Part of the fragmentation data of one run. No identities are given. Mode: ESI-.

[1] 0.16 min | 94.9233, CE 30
peak_mz    rel. int.
94.923     999
76.968     276
54.950     180

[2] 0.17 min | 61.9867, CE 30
peak_mz    rel. int.
61.987     999

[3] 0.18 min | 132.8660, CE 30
peak_mz    rel. int.
132.866    999
115.002    204
71.012     113
72.991     17

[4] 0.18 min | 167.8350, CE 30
peak_mz    rel. int.
132.866    999
167.835    194

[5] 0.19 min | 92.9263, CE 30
peak_mz    rel. int.
92.926     999
65.013     142
90.732     116
53.726     99
62.754     96
85.061     94
66.335     91

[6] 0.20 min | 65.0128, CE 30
peak_mz    rel. int.
65.013     999
64.005     19
64.944     14

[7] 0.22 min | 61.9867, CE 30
peak_mz    rel. int.
61.987     999

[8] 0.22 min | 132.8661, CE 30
peak_mz    rel. int.
132.866    999
115.002    209
71.012     139
72.991     22

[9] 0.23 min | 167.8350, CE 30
peak_mz    rel. int.
132.866    999
167.835    221

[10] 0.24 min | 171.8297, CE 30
peak_mz    rel. int.
136.861    999
134.864    895
171.829    381
61.031     22
99.019     17

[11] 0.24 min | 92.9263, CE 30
peak_mz    rel. int.
92.926     999
65.013     128
89.986     106

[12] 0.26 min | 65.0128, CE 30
peak_mz    rel. int.
65.013     999
64.944     12

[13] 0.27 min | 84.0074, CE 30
peak_mz    rel. int.
68.259     999
58.398     959

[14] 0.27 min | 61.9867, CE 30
peak_mz    rel. int.
61.987     999

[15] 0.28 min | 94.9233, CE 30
peak_mz    rel. int.
94.923     999
76.969     344
65.772     172
53.711     172
74.281     171
92.750     161
50.211     153

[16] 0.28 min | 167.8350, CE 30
peak_mz    rel. int.
132.866    999
167.835    178

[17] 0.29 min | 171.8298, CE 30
peak_mz    rel. int.
136.861    999
134.864    937
171.830    409
115.919    18
83.042     17
104.954    17

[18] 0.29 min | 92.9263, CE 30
peak_mz    rel. int.
92.926     999
58.017     146
56.887     136

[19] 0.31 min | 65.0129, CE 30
peak_mz    rel. int.
65.013     999
64.005     19
64.944     13

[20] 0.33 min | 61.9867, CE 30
peak_mz    rel. int.
61.987     999

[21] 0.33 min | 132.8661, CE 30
peak_mz    rel. int.
132.866    999
115.002    170
71.012     121
89.023     14
72.991     14

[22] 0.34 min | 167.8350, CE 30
peak_mz    rel. int.
132.866    999
167.835    163

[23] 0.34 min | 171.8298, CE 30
peak_mz    rel. int.
136.861    999
134.864    888
171.830    405
99.924     18

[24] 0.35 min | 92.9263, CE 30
peak_mz    rel. int.
92.926     999
65.013     163
54.625     160

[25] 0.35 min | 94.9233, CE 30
peak_mz    rel. int.
94.923     999
76.968     328
61.173     220
54.126     216

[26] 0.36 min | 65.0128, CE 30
peak_mz    rel. int.
65.013     999
64.005     21
64.944     9

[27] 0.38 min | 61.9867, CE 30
peak_mz    rel. int.
61.987     999

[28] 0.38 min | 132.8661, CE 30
peak_mz    rel. int.
132.866    999
115.002    173
71.012     108
72.991     28

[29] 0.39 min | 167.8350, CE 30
peak_mz    rel. int.
132.866    999
167.835    221

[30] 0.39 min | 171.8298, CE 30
peak_mz    rel. int.
136.861    999
134.863    811
171.830    426
119.811    19
92.612     18
90.646     16

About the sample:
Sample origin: Homo sapiens
Acquired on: Thermo Q Exactive Plus Orbitrap
Preparation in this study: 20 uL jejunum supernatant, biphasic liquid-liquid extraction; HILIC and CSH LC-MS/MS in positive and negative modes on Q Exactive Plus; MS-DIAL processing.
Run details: method: HILIC, negative mode; material: jejunum lumen supernatant; time: time point 6; factor: Time point 6
Study: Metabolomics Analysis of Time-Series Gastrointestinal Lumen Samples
